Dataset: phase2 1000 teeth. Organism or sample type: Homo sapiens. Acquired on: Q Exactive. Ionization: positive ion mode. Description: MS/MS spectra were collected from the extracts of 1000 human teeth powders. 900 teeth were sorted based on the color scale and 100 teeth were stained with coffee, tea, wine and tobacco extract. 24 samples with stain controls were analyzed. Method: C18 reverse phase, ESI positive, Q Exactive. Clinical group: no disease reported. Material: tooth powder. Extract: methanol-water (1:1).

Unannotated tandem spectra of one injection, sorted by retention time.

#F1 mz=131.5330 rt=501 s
88.004	100
97.009	52
111.020	4
115.964	37
116.972	6

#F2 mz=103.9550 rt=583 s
80.940	10
103.955	100

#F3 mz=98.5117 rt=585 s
77.999	11
81.045	5
87.004	100
90.948	26
96.009	10

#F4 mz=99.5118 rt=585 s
82.065	8
88.004	100
97.009	61

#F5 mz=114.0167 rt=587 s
81.996	20
90.947	9
91.001	100
100.006	5

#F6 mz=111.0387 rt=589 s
79.018	9
87.004	27
88.004	100
97.009	42

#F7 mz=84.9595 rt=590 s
84.960	100
85.039	14
85.048	2
85.076	11
85.084	2

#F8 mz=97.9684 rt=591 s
77.999	11
86.006	8
87.004	100
90.947	29
96.009	8

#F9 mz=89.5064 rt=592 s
77.999	9
87.004	100

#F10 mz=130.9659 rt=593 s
77.999	13
87.004	100
88.004	9
96.009	4
99.013	4
113.963	70
125.961	4

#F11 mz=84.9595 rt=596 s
84.960	100
85.028	2
85.040	11
85.048	3
85.076	11
